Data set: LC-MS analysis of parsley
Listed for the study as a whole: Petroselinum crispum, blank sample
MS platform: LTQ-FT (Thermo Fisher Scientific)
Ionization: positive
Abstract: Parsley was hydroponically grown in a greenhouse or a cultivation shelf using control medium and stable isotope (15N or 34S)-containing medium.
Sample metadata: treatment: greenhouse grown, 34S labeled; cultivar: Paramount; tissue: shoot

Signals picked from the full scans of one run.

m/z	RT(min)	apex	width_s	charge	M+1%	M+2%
872.544	11.51	4.2e4	8	-	-	-
832.581	11.51	3.7e4	12	-	-	-
704.621	11.51	3.5e4	8	-	-	-
874.561	11.51	3.2e4	8	1	76	42
788.583	11.51	3.2e4	8	-	-	-
366.778	11.51	3.2e4	10	-	-	-
1038.471	11.51	2.9e4	8	-	-	-
623.676	11.51	2.8e4	6	-	-	-
620.660	11.51	2.7e4	8	-	-	-
956.507	11.51	2.6e4	8	-	-	-
536.698	11.51	2.3e4	10	-	-	-
1036.473	11.51	2.3e4	6	-	-	-
517.807	11.57	6.4e4	6	-	-	-
219.027	11.60	4.0e4	9	-	-	-
378.982	11.63	8.1e4	7	-	-	-
185.032	11.69	1.1e5	9	-	-	-
185.032	11.69	1.0e5	9	-	-	-
147.076	11.69	7.9e4	5	-	-	-
279.130	11.69	3.8e4	7	-	-	-
476.160	11.69	3.3e4	13	-	-	-
369.057	11.72	9.6e4	7	-	-	-
527.148	11.72	6.7e4	17	-	-	-
526.237	11.72	6.6e4	10	-	-	-
613.938	11.72	6.1e4	9	-	-	-
480.479	11.72	4.7e4	10	-	-	-
552.548	11.72	4.1e4	16	-	-	-
565.104	11.72	3.7e4	11	-	-	-
442.040	11.72	3.4e4	24	-	-	-
222.029	11.72	2.9e4	11	-	-	-
526.219	11.74	1.0e5	21	-	-	-
552.534	11.74	6.8e4	17	-	-	-
526.210	11.74	6.3e4	32	-	-	-
480.454	11.74	4.8e4	17	-	-	-
368.098	11.74	4.5e4	9	-	-	-
442.028	11.74	4.4e4	7	-	-	-
552.516	11.74	3.7e4	17	-	-	-
1227.810	11.74	3.0e4	17	-	-	-
381.060	11.74	2.9e4	14	-	-	-
367.139	11.74	2.6e4	14	-	-	-
552.557	11.77	7.7e4	31	-	-	-
442.050	11.77	5.8e4	33	-	-	-
356.492	11.77	5.1e4	35	-	-	-
334.887	11.77	4.4e4	33	-	-	-
502.326	11.77	4.2e4	38	-	-	-
677.296	11.77	3.6e4	10	-	-	-
623.238	11.77	3.4e4	8	-	-	-
920.911	11.77	3.3e4	33	-	-	-
315.750	11.77	3.3e4	22	-	-	-
184.073	11.77	2.9e4	15	-	-	-
650.065	11.81	9.8e4	17	-	-	-
613.951	11.81	9.2e4	17	-	-	-
480.487	11.81	8.9e4	15	-	-	-
690.692	11.81	8.0e4	31	-	-	-
731.352	11.81	5.4e4	12	-	-	-
564.144	11.81	4.8e4	15	-	-	-
789.358	11.81	4.1e4	33	-	-	-
604.261	11.81	3.1e4	10	-	-	-
330.142	11.84	1.1e5	14	-	-	-
526.241	11.84	9.2e4	8	-	-	-
756.341	11.84	6.6e4	12	-	-	-
1105.083	11.84	6.1e4	31	-	-	-
480.494	11.84	5.6e4	6	-	-	-
850.074	11.84	5.6e4	33	-	-	-
683.306	11.84	5.3e4	14	2	68	-
877.420	11.84	5.2e4	10	-	-	-
828.732	11.84	4.5e4	8	-	-	-
442.045	11.84	4.3e4	10	-	-	-
381.072	11.84	4.3e4	19	-	-	-
409.299	11.84	4.2e4	44	-	-	-
829.376	11.84	4.2e4	8	2	73	-
356.490	11.84	3.8e4	13	-	-	-
804.386	11.84	3.7e4	10	-	-	-
381.085	11.84	3.5e4	6	-	-	-
334.880	11.84	3.4e4	41	-	-	-
334.883	11.84	3.3e4	22	-	-	-
780.376	11.84	2.8e4	12	-	-	-
148.079	11.84	2.6e4	14	-	-	-
873.407	11.84	2.5e4	8	-	-	-
315.745	11.84	2.4e4	30	-	-	-
650.048	11.88	8.6e4	30	-	-	-
480.473	11.88	7.6e4	19	-	-	-
552.542	11.88	6.6e4	19	-	-	-
690.674	11.88	6.4e4	31	-	-	-
736.714	11.88	5.9e4	25	-	-	-
658.318	11.88	4.7e4	12	-	-	-
850.057	11.88	4.6e4	19	-	-	-
442.034	11.88	4.2e4	21	-	-	-
789.341	11.88	4.1e4	30	-	-	-
502.313	11.88	3.6e4	23	-	-	-
920.892	11.88	3.6e4	28	-	-	-
1004.602	11.88	3.3e4	33	-	-	-
381.070	11.88	3.2e4	40	-	-	-
356.485	11.88	3.1e4	44	-	-	-
315.740	11.88	2.9e4	19	-	-	-
294.142	11.88	2.8e4	14	-	-	-
184.073	11.88	2.7e4	19	-	-	-
512.248	11.88	2.5e4	14	-	-	-
581.619	11.91	1.0e5	12	-	-	-
526.229	11.91	9.6e4	17	-	-	-
650.041	11.91	9.3e4	14	-	-	-
613.931	11.91	8.2e4	12	-	-	-
480.469	11.91	6.6e4	19	-	-	-
1105.037	11.91	6.2e4	19	-	-	-
381.064	11.91	4.5e4	12	-	-	-
409.291	11.91	4.4e4	15	-	-	-
502.304	11.91	4.3e4	33	-	-	-
334.876	11.91	4.3e4	17	-	-	-
356.479	11.91	3.5e4	28	-	-	-
581.608	11.94	1.1e5	5	-	-	-
650.033	11.94	1.1e5	35	-	-	-
613.918	11.94	9.7e4	28	-	-	-
690.661	11.94	8.1e4	17	-	-	-
442.022	11.94	4.9e4	11	-	-	-
356.471	11.94	3.9e4	16	-	-	-
315.732	11.94	3.0e4	18	-	-	-
1381.322	11.97	5.6e4	34	-	-	-
503.171	11.97	4.6e4	15	-	-	-
409.304	11.97	3.9e4	35	-	-	-
462.181	11.97	2.6e4	9	-	-	-
1227.851	11.97	2.3e4	28	-	-	-
1004.624	12.00	3.4e4	31	-	-	-
491.208	12.03	9.5e4	8	-	-	-
613.938	12.03	6.3e4	23	-	-	-
650.020	12.03	4.9e4	28	-	-	-
409.275	12.03	2.9e4	18	-	-	-
526.195	12.03	2.2e4	13	-	-	-
581.635	12.07	9.3e4	23	-	-	-
504.155	12.07	7.4e4	11	-	-	-
295.113	12.07	7.3e4	6	-	-	-
736.736	12.07	6.9e4	30	-	-	-
315.750	12.07	2.6e4	22	-	-	-
388.144	12.10	5.8e4	7	-	-	-
543.131	12.13	5.2e4	12	-	-	-
183.085	12.13	3.5e4	5	-	-	-
358.134	12.13	3.5e4	9	-	-	-
666.207	12.13	3.3e4	11	-	-	-
581.611	12.16	8.8e4	9	-	-	-
526.220	12.16	8.4e4	12	-	-	-
552.530	12.16	6.8e4	18	-	-	-
736.702	12.16	5.4e4	11	-	-	-
850.036	12.16	3.6e4	9	-	-	-
356.475	12.16	3.3e4	33	-	-	-
334.871	12.16	3.2e4	7	-	-	-
328.123	12.16	3.1e4	15	-	-	-
219.026	12.16	2.5e4	7	-	-	-
526.204	12.18	3.9e4	10	-	-	-
343.123	12.18	3.3e4	10	-	-	-
581.640	12.24	4.0e4	17	-	-	-
309.129	12.24	3.9e4	18	-	-	-
1105.064	12.24	3.6e4	21	-	-	-
520.186	12.24	3.6e4	15	-	-	-
480.475	12.27	4.4e4	17	-	-	-
442.032	12.27	3.8e4	30	-	-	-
381.064	12.27	3.4e4	8	-	-	-
1227.839	12.27	2.5e4	11	-	-	-
650.055	12.31	6.5e4	15	-	-	-
1381.315	12.31	5.1e4	13	-	-	-
789.342	12.31	2.8e4	13	-	-	-
363.149	12.31	2.5e4	17	-	-	-
334.881	12.31	2.4e4	25	-	-	-
581.648	12.34	7.5e4	10	-	-	-
650.076	12.34	7.3e4	10	-	-	-
526.253	12.34	7.2e4	8	-	-	-
613.961	12.34	6.1e4	8	-	-	-
552.565	12.34	4.8e4	12	-	-	-
736.750	12.34	4.5e4	6	-	-	-
502.333	12.34	3.1e4	12	-	-	-
266.123	12.34	2.9e4	21	-	-	-
413.105	12.34	2.8e4	13	-	-	-
381.072	12.34	2.6e4	23	-	-	-
356.495	12.34	2.3e4	16	-	-	-
526.239	12.37	6.0e4	10	-	-	-
242.123	12.37	5.7e4	12	-	-	-
281.063	12.37	2.5e4	15	-	-	-
480.490	12.37	2.3e4	13	-	-	-
200.113	12.40	6.6e4	25	-	-	-
706.296	12.40	5.3e4	14	-	-	-
184.089	12.40	4.7e4	17	-	-	-
727.226	12.43	1.1e5	14	1	27	-
725.210	12.43	9.5e4	23	1	26	-
343.123	12.43	4.0e4	12	-	-	-
654.244	12.43	2.3e4	14	-	-	-
581.610	12.47	8.8e4	8	-	-	-
650.033	12.47	7.2e4	21	-	-	-
552.529	12.47	5.8e4	12	-	-	-
690.658	12.47	5.7e4	23	-	-	-
480.462	12.47	5.7e4	19	-	-	-
242.123	12.47	5.3e4	8	-	-	-
204.087	12.47	5.0e4	27	-	-	-
1381.268	12.47	4.7e4	11	-	-	-
200.112	12.47	4.6e4	21	-	-	-
545.147	12.47	4.3e4	15	-	-	-
442.026	12.47	3.5e4	12	-	-	-
502.299	12.47	3.4e4	21	-	-	-
526.224	12.50	6.9e4	17	-	-	-
736.702	12.50	5.2e4	21	-	-	-
1105.029	12.50	4.1e4	11	-	-	-
204.086	12.50	3.9e4	19	-	-	-
850.034	12.50	3.3e4	11	-	-	-
789.320	12.50	3.3e4	8	-	-	-
